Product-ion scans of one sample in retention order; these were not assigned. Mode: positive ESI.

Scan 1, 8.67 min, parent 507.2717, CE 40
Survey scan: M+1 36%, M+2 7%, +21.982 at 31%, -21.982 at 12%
(83.0111,64), (104.1071,67), (127.0364,153), (133.1013,60), (155.0681,142), (171.0632,117), (184.0742,79), (243.1200,67), (300.9614,59), (335.2579,67), (359.1829,87), (381.1868,95), (421.2200,112), (507.2720,9999)

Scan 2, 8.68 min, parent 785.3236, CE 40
(60.0815,376), (86.0970,2074), (98.9846,273), (125.0000,1803), (184.0734,9999), (185.0771,557)

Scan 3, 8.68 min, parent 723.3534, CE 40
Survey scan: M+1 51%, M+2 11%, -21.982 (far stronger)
(95.0861,508), (104.9925,1772), (116.9926,565), (135.0031,600), (146.9817,5346), (259.0789,3706), (267.0459,1055), (299.0711,984), (421.1316,9999), (443.1137,1249), (461.1237,5078), (577.5181,692), (599.5002,3735), (723.3513,3510)

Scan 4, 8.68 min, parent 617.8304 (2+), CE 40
(86.0970,3064), (98.9755,2099), (104.1074,8271), (112.9914,1307), (125.0000,2364), (158.9966,1827), (170.9964,2126), (184.0736,9999), (261.0275,1455), (293.0544,1882), (321.0495,3069), (518.3240,5078), (617.8297,8002), (717.3365,1942)

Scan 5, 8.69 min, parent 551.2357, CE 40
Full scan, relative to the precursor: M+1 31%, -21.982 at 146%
(90.9770,237), (104.1069,320), (124.9376,1294), (127.0363,312), (171.0632,224), (198.9745,9999), (199.0950,264), (287.1469,222), (288.9210,250), (300.9658,598), (459.1885,8871), (460.1891,374), (465.2463,511), (551.2355,7578)

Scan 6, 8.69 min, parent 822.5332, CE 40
(86.0970,6908), (162.9557,8490), (183.8198,1754), (193.7766,1498), (300.9791,9286), (407.6700,1603), (711.0903,2988), (763.4656,9999)

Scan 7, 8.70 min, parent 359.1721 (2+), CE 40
(67.0549,750), (81.0705,703), (95.0860,583), (98.9758,459), (131.0017,1827), (147.0309,937), (149.0123,907), (156.0363,485), (158.9966,428), (278.1458,1383), (278.6474,445), (293.0545,918), (319.1951,433), (359.1719,9999)

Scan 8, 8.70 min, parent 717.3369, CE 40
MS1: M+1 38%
(98.9756,3303), (110.9755,1306), (112.9912,1837), (131.0014,2081), (149.0119,1733), (158.9965,2121), (170.9964,2167), (261.0286,1189), (293.0541,2510), (319.1944,1147), (321.0492,4973), (437.0959,1211), (455.1062,1742), (717.3420,9999)

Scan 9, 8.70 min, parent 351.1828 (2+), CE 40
(67.0549,3137), (69.0706,2394), (81.0705,3545), (90.9772,2074), (95.0860,2832), (133.0347,3776), (175.0454,2668), (187.0457,2069), (277.0773,2198), (295.0883,2383), (319.1942,6742), (321.2274,2475), (337.2051,5253), (351.1833,9999)

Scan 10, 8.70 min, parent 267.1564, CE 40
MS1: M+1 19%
(56.9651,95), (57.0341,99), (57.0705,92), (69.0704,120), (81.0703,146), (108.8908,106), (121.1012,109), (136.0614,345), (197.1317,107), (267.1562,9999)

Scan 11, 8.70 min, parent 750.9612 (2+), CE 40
(104.1070,829), (112.9914,802), (124.9999,2317), (131.0013,945), (158.9961,1598), (170.9971,1474), (184.0734,9999), (261.0283,958), (293.0549,1157), (321.0488,2002), (502.3282,886), (504.3430,889), (717.3431,1647), (750.9588,6899)

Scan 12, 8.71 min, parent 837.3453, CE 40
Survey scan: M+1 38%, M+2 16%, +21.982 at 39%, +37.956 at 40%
(71.9874,1733), (86.0968,2617), (126.9853,1499), (146.9815,2455), (215.1144,1650), (300.9402,8681), (300.9846,9999), (366.1390,1661), (395.8798,1692), (612.8190,1728), (713.1794,2937), (713.3125,3723)

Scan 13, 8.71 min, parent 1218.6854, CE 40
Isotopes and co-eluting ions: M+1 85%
(104.1068,3513), (300.9544,9999), (481.2302,2734), (540.3042,6440)

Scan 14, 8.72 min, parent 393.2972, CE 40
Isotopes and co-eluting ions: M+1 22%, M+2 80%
(56.9655,92), (64.9783,105), (67.0554,75), (69.0705,97), (86.0972,93), (90.9767,85), (95.0857,150), (279.1411,237), (281.1730,132), (300.9768,234), (370.6630,102), (378.1431,121), (393.3030,9999)

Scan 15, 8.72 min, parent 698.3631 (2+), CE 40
(131.0017,2724), (147.0309,1935), (149.0123,1282), (156.0363,1294), (214.1476,1417), (278.1455,2856), (293.0545,2027), (319.1940,1016), (359.1719,7914), (359.6741,1655), (536.3090,1549), (617.3370,5937), (617.8386,3762), (698.3578,9999)

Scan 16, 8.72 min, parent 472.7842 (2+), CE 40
(130.9979,820), (147.0273,667), (149.0086,603), (156.0325,393), (200.9522,594), (216.5697,553), (219.0489,301), (278.1448,701), (293.0538,893), (311.0659,341), (319.1932,382), (359.1716,9999), (359.6731,3044), (360.1735,367)

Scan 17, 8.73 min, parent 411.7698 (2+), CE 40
(86.0969,6904), (125.0000,2573), (163.0155,2593), (319.1944,9999), (320.1979,1643), (321.2102,5068), (337.2048,7065), (338.2086,1186), (339.2206,8100), (340.2244,1326), (502.3289,6059), (503.3323,1795), (504.3445,6962), (505.3481,1655)

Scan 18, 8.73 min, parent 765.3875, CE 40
(98.9757,864), (184.0735,708), (300.9452,1026), (300.9848,1244), (365.1061,3200), (457.2306,1034), (458.2378,1052), (459.2504,1667), (460.2471,1470), (514.5557,604), (603.3345,6074), (604.3373,702), (719.3434,1064), (765.3838,9999)

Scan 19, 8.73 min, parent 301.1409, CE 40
(245.0792,151), (301.1411,9999)

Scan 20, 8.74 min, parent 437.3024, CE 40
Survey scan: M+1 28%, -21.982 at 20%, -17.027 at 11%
(56.9653,154), (90.9769,133), (154.1549,94), (216.9991,631), (217.0249,203), (226.1522,101), (241.1470,123), (243.1630,256), (287.1869,116), (300.9549,291), (301.2119,153), (303.1192,159), (357.2293,149), (437.2984,9999)

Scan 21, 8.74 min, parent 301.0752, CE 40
(214.0725,717), (214.0987,2047), (245.0787,621), (301.0796,9999)

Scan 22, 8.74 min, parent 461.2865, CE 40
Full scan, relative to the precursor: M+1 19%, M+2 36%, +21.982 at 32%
(62.9824,133), (64.9779,257), (73.0474,174), (90.9770,200), (91.0576,155), (104.9924,137), (198.9565,147), (299.0695,125), (300.9727,334), (324.8921,301), (381.1916,116), (429.0846,125), (447.1798,110), (461.2880,9999)

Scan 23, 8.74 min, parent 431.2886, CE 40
(57.0707,324), (73.0475,349), (90.9771,9999), (146.9818,676), (151.0486,545), (152.0320,528), (158.9642,3896), (165.0912,1103), (169.0588,401), (214.1118,1411), (226.9516,9579), (227.9554,285), (300.9732,419), (431.2880,8017)

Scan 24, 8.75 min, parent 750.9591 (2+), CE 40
(124.9996,2350), (131.0014,1110), (146.9815,1600), (158.9964,1479), (170.9965,1323), (184.0737,9999), (213.8052,3198), (213.8311,7040), (293.0548,1208), (300.9562,2722), (319.1927,973), (321.0477,1942), (337.2042,1291), (750.9606,5356)

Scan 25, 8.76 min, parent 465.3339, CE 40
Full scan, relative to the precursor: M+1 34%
(86.0970,57), (300.9445,90), (300.9812,93), (385.2910,57), (389.2480,53), (465.3390,9999)

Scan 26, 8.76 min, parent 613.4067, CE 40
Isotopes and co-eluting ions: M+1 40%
(67.0549,128), (94.9502,109), (210.2612,102), (213.8455,1568), (213.8717,305), (268.3281,115), (300.9466,249), (300.9887,170), (613.4086,9999)

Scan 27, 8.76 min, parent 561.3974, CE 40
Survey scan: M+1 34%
(69.0705,84), (84.9602,121), (86.0968,79), (90.9772,1532), (96.0563,87), (220.9343,724), (288.9221,2108), (289.9266,113), (300.9729,185), (356.9109,121), (459.1216,96), (459.1888,134), (529.3203,92), (561.3980,9999)

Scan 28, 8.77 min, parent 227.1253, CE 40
(57.0706,259), (88.0762,462), (90.9770,9999), (102.0917,232), (158.9641,1849), (227.1222,1297)

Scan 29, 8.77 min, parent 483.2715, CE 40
(79.0546,141), (80.9482,198), (84.9600,126), (90.9771,333), (146.9818,221), (181.0473,1272), (288.9221,245), (300.9391,127), (300.9807,370), (337.2692,95), (423.2115,195), (451.3192,276), (465.3380,103), (483.2703,9999)

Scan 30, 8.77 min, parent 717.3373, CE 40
(56.9655,1130), (98.9756,2854), (112.9911,1178), (131.0018,2871), (149.0125,1261), (158.9967,2199), (170.9966,1936), (213.9204,9828), (293.0542,2279), (300.9394,1160), (300.9807,1759), (321.0486,4235), (455.1064,1861), (717.3380,9999)

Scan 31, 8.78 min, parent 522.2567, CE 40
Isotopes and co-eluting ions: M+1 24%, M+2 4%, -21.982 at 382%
(58.0261,273), (58.0298,177), (81.0705,159), (124.9375,5927), (142.9480,1183), (167.9796,4030), (176.9928,223), (185.9902,1501), (198.9741,260), (337.2734,720), (461.2032,1318), (479.2135,463), (522.2560,9999)

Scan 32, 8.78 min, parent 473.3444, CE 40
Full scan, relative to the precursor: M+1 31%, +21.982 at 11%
(64.9781,395), (136.9311,2447), (154.9417,2529), (172.9522,1493), (192.9577,341), (195.0029,387), (200.9519,363), (210.9681,1035), (228.9786,898), (319.1942,1399), (337.2053,975), (431.2184,311), (455.1864,1581), (473.3459,9999)

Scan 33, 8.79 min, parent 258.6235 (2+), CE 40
(59.0318,3967), (73.0474,2812), (75.0267,3091), (91.0578,3747), (93.0370,2863), (136.9311,5742), (154.9415,5620), (172.9525,3237), (210.9678,2435), (227.0524,2524), (245.2296,7944), (319.1949,3982), (455.1863,4426), (473.1971,9999)

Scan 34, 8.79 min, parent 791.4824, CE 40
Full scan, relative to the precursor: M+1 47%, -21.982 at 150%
(81.0700,209), (86.0967,299), (124.9377,1012), (176.9924,572), (195.0030,607), (198.9745,9999), (216.9848,449), (325.2096,209), (437.2036,257), (461.2012,403), (791.4822,5405)

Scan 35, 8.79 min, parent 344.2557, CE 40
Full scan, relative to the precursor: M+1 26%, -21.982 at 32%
(56.9654,364), (84.9602,3755), (102.9704,303), (215.9522,738), (266.1795,272), (282.1743,203), (284.1897,3457), (285.1929,304), (300.9597,279), (302.2001,1053), (312.1847,4997), (313.1875,588), (330.1953,1333), (344.2594,9999)

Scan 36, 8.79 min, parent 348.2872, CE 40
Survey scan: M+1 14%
(55.0551,57), (56.9655,88), (79.0550,55), (82.9458,79), (88.9533,78), (300.9694,276), (316.1958,184), (317.1778,479), (320.2278,104), (334.2051,230), (335.1902,101), (337.4155,56), (348.2880,9999)

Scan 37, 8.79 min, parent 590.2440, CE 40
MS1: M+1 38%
(67.0548,298), (104.1072,468), (124.9377,4877), (142.9481,904), (167.9798,4094), (185.9905,1833), (198.9747,278), (216.2101,1212), (300.9708,362), (461.2039,1731), (479.2140,780), (522.2567,9999), (523.2593,377), (531.2479,257)

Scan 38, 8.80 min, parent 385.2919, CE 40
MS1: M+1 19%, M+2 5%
(62.9823,89), (95.0859,58), (181.0716,90), (300.9698,249), (317.2062,132), (321.2103,117), (324.3279,88), (339.2193,155), (385.2923,9999)

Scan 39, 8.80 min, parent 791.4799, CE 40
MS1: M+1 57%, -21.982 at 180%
(81.0702,242), (86.0968,369), (124.9377,807), (176.9921,565), (195.0031,635), (198.9744,9999), (216.9842,534), (218.1141,534), (301.2117,211), (325.2098,214), (461.2014,451), (791.4830,5683)

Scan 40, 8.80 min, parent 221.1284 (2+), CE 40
(58.0659,2010), (90.9771,7660), (96.0811,185), (138.0913,252), (214.0825,433), (214.1086,161), (221.1288,9999)

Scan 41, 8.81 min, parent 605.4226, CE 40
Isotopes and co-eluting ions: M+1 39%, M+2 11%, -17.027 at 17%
(102.0469,88), (210.1932,100), (300.9668,315), (321.1957,88), (330.8145,91), (380.0533,86), (437.2347,147), (549.2383,120), (605.4233,9999)

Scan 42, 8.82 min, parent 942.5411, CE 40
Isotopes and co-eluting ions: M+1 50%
(86.0970,1124), (87.0902,569), (111.1454,544), (146.9819,1185), (213.7783,9999), (213.8046,1737), (218.2663,622), (300.9493,2384), (747.4821,1039), (806.5624,3374)

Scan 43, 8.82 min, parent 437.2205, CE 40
(56.9662,914), (110.9764,313), (128.9866,206), (217.0956,590), (317.1787,9999), (318.1827,944), (335.1894,1708), (349.2049,280), (391.2153,1631)

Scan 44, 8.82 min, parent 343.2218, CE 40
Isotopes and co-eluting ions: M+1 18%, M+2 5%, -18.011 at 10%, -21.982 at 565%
(62.9825,152), (84.9601,207), (181.0498,55), (217.0819,51), (240.2324,72), (284.1896,141), (300.9694,51), (312.1856,261), (330.1926,58), (343.2216,9999)

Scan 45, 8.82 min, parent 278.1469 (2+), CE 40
(67.0549,6320), (81.0704,9107), (93.0703,2786), (95.0859,9107), (107.0858,2821), (109.1014,5922), (121.1013,2723), (123.1169,3585), (131.0016,2716), (135.1169,2594), (147.0309,3578), (243.2108,4571), (261.2213,9999), (278.1458,9325)

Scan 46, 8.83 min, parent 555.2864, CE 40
(90.9771,1081), (98.9757,3047), (112.9912,1929), (131.0016,1708), (158.9966,2180), (177.0071,1011), (215.8160,1345), (275.0444,1371), (293.0540,2263), (319.1942,2656), (337.2051,2003), (379.2169,921), (487.2294,1317), (555.2913,9999)

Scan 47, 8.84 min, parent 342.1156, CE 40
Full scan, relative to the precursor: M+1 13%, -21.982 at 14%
(56.9657,53), (58.0658,85), (62.9824,181), (90.9770,157), (181.0506,85), (215.8564,135), (215.8819,412), (300.9581,134), (333.7403,55), (342.1162,9999)

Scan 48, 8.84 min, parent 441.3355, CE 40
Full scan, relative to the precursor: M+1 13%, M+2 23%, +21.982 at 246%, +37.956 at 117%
(55.0549,2692), (67.0549,5431), (69.0708,3724), (81.0705,9999), (93.0701,3285), (95.0860,9202), (105.0700,2462), (107.0859,3446), (109.1016,9933), (119.0857,2922), (121.1010,2874), (133.1012,2349), (137.1322,4388), (145.1013,2455)

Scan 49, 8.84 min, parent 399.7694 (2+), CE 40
(56.9655,2378), (86.0969,4970), (124.9999,1843), (163.0153,2036), (279.1627,1109), (297.1736,1399), (313.2044,1291), (319.1938,1092), (321.2099,6757), (322.2136,1024), (339.2207,9999), (340.2243,1763), (478.3291,8832), (479.3333,2595)

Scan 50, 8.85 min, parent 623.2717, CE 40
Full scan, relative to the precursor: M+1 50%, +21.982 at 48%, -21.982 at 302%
(138.9675,2448), (170.9949,1065), (180.9784,2195), (192.9796,1349), (206.9940,2058), (300.9340,836), (300.9754,2697), (315.0356,7707), (333.0468,1028), (401.1976,9999), (402.2005,559), (413.1970,990), (577.2654,8638), (578.2684,785)

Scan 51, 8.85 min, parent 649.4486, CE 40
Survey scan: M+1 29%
(62.9326,107), (86.9952,102), (94.0759,115), (104.8814,108), (105.9125,108), (114.8378,105), (160.9513,114), (181.0710,116), (199.1422,116), (215.0343,794), (215.0611,624), (300.9781,387), (381.2390,143), (649.4510,9999)

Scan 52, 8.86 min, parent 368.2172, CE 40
(90.9770,3404), (213.0796,920), (300.2301,9999), (300.9618,2168), (301.2318,1246), (337.2052,3044), (355.2162,4272)

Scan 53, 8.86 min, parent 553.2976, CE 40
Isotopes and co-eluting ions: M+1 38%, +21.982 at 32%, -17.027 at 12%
(64.9783,91), (67.0552,62), (79.0803,68), (90.9771,128), (163.0010,99), (197.9906,67), (300.9552,176), (377.2664,170), (419.2791,78), (507.2833,157), (553.3002,9999)

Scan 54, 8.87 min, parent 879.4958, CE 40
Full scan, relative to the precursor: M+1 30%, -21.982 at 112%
(124.9381,450), (268.9800,632), (286.9542,502), (286.9905,9999), (300.9002,399), (300.9614,1151), (301.3382,282), (304.9996,406), (437.2061,423), (453.9076,281), (461.2046,552), (560.7648,283), (710.0667,331), (879.4931,3620)

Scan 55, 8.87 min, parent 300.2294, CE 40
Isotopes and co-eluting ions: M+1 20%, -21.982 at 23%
(216.8135,424), (300.2298,9999)

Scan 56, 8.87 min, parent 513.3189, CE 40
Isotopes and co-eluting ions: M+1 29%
(57.0330,192), (57.0367,202), (86.0970,57), (90.9766,58), (104.1070,90), (123.0442,57), (184.0735,54), (300.9468,57), (457.2335,63), (495.3104,144), (513.3180,9999)

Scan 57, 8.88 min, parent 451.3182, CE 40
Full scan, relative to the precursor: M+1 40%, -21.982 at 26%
(51.9542,132), (57.0706,152), (63.0489,127), (90.9774,166), (92.9871,129), (300.9385,242), (300.9793,690), (315.1902,278), (451.3221,9999)

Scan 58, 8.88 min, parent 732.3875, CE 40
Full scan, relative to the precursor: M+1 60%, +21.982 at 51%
(76.0222,2727), (93.0705,1576), (124.9374,2372), (167.0553,1451), (167.0693,6674), (179.0494,1927), (184.0740,1857), (213.2648,1527), (297.0360,1499), (300.9727,9999), (308.0906,3527), (409.1719,5087), (644.8680,1390), (710.3063,2241)

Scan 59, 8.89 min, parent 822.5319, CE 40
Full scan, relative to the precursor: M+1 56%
(71.0734,2126), (86.0969,9501), (162.9559,9447), (300.9499,8368), (300.9911,2298), (463.5145,1667), (508.3090,1719), (639.4877,1610), (710.5620,2031), (710.6857,1920), (763.4663,9999)

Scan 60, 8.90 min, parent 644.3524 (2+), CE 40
(155.0676,284), (199.0949,235), (213.7859,2573), (243.1189,367), (271.1510,323), (300.9799,496), (375.1951,330), (383.0222,286), (419.2234,288), (576.2750,216), (577.2622,233), (644.3506,9999), (1265.7258,929), (1266.7415,709)

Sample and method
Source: Triticum aestivum
MS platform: Thermo Q Exactive HF-X Orbitrap
Method: positive polarity, C18
Material: grain
Extract: 80% methanol
Strain: Zhoumai 22
This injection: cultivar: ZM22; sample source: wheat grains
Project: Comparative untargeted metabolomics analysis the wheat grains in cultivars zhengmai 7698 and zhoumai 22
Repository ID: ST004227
